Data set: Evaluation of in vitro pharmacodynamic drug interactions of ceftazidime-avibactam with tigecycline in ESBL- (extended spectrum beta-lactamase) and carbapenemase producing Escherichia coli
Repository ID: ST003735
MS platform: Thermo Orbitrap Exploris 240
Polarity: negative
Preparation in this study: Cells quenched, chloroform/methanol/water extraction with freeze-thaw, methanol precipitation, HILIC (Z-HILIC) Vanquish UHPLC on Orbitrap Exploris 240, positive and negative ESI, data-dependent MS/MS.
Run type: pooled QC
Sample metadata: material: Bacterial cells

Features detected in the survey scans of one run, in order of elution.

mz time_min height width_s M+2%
81.046 1.53 2.3e5 7 -
188.058 1.53 2.2e5 19 -
146.047 1.53 2.1e5 4 -
86.025 1.53 2.0e5 16 -
142.041 1.53 1.8e5 7 -
96.009 1.53 1.6e5 16 -
98.036 1.53 1.5e5 15 -
137.047 1.53 1.4e5 5 -
174.042 1.53 1.3e5 16 -
168.103 1.53 1.3e5 4 -
176.047 1.53 8.0e4 17 -
133.052 1.54 2.3e6 2 5
130.041 1.54 2.2e6 2 -
157.052 1.54 2.1e6 3 -
186.079 1.54 1.9e6 6 -
118.041 1.54 1.8e6 2 -
120.057 1.54 1.7e6 3 -
163.063 1.54 1.7e6 3 -
172.063 1.54 1.7e6 5 -
132.057 1.54 1.6e6 2 -
121.052 1.54 1.5e6 3 -
65.999 1.54 1.5e6 2 -
124.052 1.54 1.4e6 3 -
68.014 1.54 1.4e6 3 -
159.068 1.54 1.2e6 7 -
67.030 1.54 1.2e6 3 -
147.068 1.54 1.2e6 3 -
116.026 1.54 1.1e6 4 -
104.026 1.54 1.1e6 4 -
82.041 1.54 9.1e5 4 -
82.030 1.54 7.8e5 2 -
136.052 1.54 7.8e5 2 -
148.052 1.54 7.5e5 3 -
184.063 1.54 6.9e5 6 -
252.100 1.54 6.4e5 6 -
79.030 1.54 6.4e5 3 -
105.046 1.54 6.2e5 3 -
205.073 1.54 5.7e5 5 -
239.129 1.54 5.7e5 4 -
175.063 1.54 5.5e5 6 -
173.083 1.54 5.3e5 19 -
158.047 1.54 5.2e5 3 -
97.041 1.54 5.1e5 4 -
95.025 1.54 4.9e5 3 -
138.067 1.54 4.9e5 2 -
96.057 1.54 4.9e5 2 -
123.057 1.54 4.6e5 3 -
134.060 1.54 4.6e5 3 -
144.057 1.54 4.5e5 6 -
155.037 1.54 4.4e5 3 -
211.074 1.54 4.4e5 6 -
150.067 1.54 4.3e5 4 -
190.074 1.54 4.2e5 6 -
169.052 1.54 4.2e5 4 -
143.036 1.54 4.1e5 4 -
196.063 1.54 4.0e5 6 -
177.078 1.54 3.9e5 8 -
160.063 1.54 3.9e5 3 -
182.047 1.54 3.9e5 6 -
223.074 1.54 3.8e5 4 -
174.079 1.54 3.7e5 6 -
149.047 1.54 3.6e5 3 -
79.944 1.54 3.6e5 4 -
93.010 1.54 3.5e5 4 -
214.074 1.54 3.4e5 6 -
89.015 1.54 3.4e5 4 -
187.063 1.54 3.3e5 7 -
170.047 1.54 3.3e5 4 -
108.057 1.54 3.3e5 4 -
202.074 1.54 3.2e5 6 -
200.058 1.54 3.2e5 2 -
162.068 1.54 2.9e5 7 -
119.036 1.54 2.9e5 4 -
173.047 1.54 2.9e5 17 -
146.073 1.54 2.7e5 7 -
159.031 1.54 2.6e5 3 -
121.041 1.54 2.6e5 3 -
148.063 1.54 2.5e5 4 -
295.155 1.54 2.5e5 4 -
146.036 1.54 2.4e5 5 -
121.028 1.54 2.4e5 4 -
164.047 1.54 2.4e5 4 -
229.084 1.54 2.3e5 5 -
156.057 1.54 2.3e5 21 -
135.031 1.54 2.3e5 15 -
64.007 1.54 2.0e5 4 -
238.085 1.54 2.0e5 17 -
195.139 1.54 2.0e5 5 -
160.052 1.54 1.9e5 21 -
119.025 1.54 1.9e5 4 -
279.111 1.54 1.9e5 8 -
64.019 1.54 1.8e5 7 -
230.105 1.54 1.6e5 17 -
222.079 1.54 1.5e5 17 -
156.002 1.54 1.5e5 20 -
191.058 1.54 1.4e5 17 -
111.056 1.54 1.3e5 5 -
158.036 1.54 1.1e5 16 -
115.051 1.54 1.1e5 20 -
123.020 1.54 1.1e5 12 -
239.069 1.54 1.1e5 17 -
192.078 1.54 7.6e4 6 -
236.096 1.55 1.2e6 4 -
185.119 1.55 5.7e5 6 -
701.494 1.55 5.5e5 21 -
787.549 1.55 4.9e5 4 -
771.518 1.55 3.1e5 4 -
249.153 1.55 3.1e5 4 -
355.196 1.55 2.9e5 4 -
680.471 1.55 2.6e5 4 -
229.181 1.55 1.9e5 8 -
178.062 1.55 1.7e5 7 -
291.164 1.55 1.7e5 4 -
281.143 1.55 1.5e5 4 -
693.981 1.55 1.4e5 12 -
235.098 1.55 1.4e5 3 -
141.092 1.55 1.2e5 10 -
691.455 1.56 2.3e6 4 -
255.124 1.56 1.5e6 4 -
759.518 1.56 1.5e6 4 -
705.471 1.56 7.5e5 4 -
722.507 1.56 7.4e5 4 -
731.487 1.56 5.8e5 4 -
707.487 1.56 5.4e5 4 -
845.657 1.56 5.1e5 3 -
279.160 1.56 3.2e5 3 -
715.004 1.56 2.8e5 20 -
117.929 1.56 2.6e5 20 -
743.487 1.56 2.5e5 3 -
277.145 1.56 2.3e5 6 -
299.161 1.56 1.3e5 3 -
182.989 1.56 8.8e4 5 -
213.090 1.57 1.5e6 6 -
201.000 1.57 1.1e6 3 -
327.164 1.57 6.9e5 3 -
665.440 1.57 6.3e5 3 -
341.180 1.57 6.2e5 2 -
112.986 1.57 6.1e5 2 -
763.512 1.57 5.0e5 3 -
789.528 1.57 3.7e5 3 -
240.101 1.57 2.7e5 5 -
215.165 1.57 2.3e5 8 -
679.455 1.57 1.7e5 2 -
61.020 1.57 8.3e4 4 -
209.155 1.58 2.2e6 4 -
269.140 1.58 1.7e6 2 -
230.983 1.58 1.0e6 2 -
313.036 1.58 9.3e5 2 -
307.195 1.58 4.6e5 3 -
735.482 1.58 4.6e5 3 -
273.135 1.58 4.0e5 4 -
756.554 1.58 2.5e5 4 -
285.134 1.58 2.4e5 4 -
499.238 1.58 2.1e5 2 -
728.523 1.59 2.2e6 3 -
163.040 1.59 1.9e6 3 -
207.012 1.59 1.8e6 2 -
187.134 1.59 1.7e6 2 -
200.093 1.59 1.6e6 3 -
228.161 1.59 1.5e6 2 -
196.972 1.59 1.4e6 3 -
116.935 1.59 1.3e6 3 -
203.869 1.59 1.2e6 2 -
227.129 1.59 1.2e6 3 -
85.030 1.59 1.2e6 3 -
159.103 1.59 1.1e6 2 -
730.540 1.59 1.1e6 3 -
495.273 1.59 1.1e6 2 -
149.945 1.59 1.1e6 3 -
183.103 1.59 1.1e6 3 -
163.077 1.59 1.0e6 3 -
420.745 1.59 1.0e6 2 -
125.900 1.59 1.0e6 3 -
205.867 1.59 9.8e5 2 -
169.087 1.59 9.8e5 3 -
634.445 1.59 9.4e5 3 -
459.206 1.59 9.3e5 2 -
266.075 1.59 8.9e5 3 -
351.185 1.59 8.9e5 2 -
700.491 1.59 8.9e5 3 -
691.511 1.59 8.8e5 3 -
76.500 1.59 8.6e5 2 -
434.760 1.59 8.3e5 2 -
674.476 1.59 8.3e5 3 -
125.899 1.59 8.0e5 3 -
103.957 1.59 7.3e5 2 -
206.960 1.59 7.2e5 2 -
421.753 1.59 7.2e5 2 -
201.150 1.59 6.9e5 3 -
321.138 1.59 6.9e5 2 -
251.059 1.59 6.8e5 3 -
101.025 1.59 6.7e5 3 -
259.109 1.59 6.6e5 2 -
155.072 1.59 6.4e5 2 -
676.492 1.59 6.2e5 3 -
127.897 1.59 5.3e5 3 -
217.145 1.59 4.8e5 2 -
277.123 1.59 4.8e5 2 -
197.082 1.59 4.8e5 3 -
199.098 1.59 4.7e5 3 -
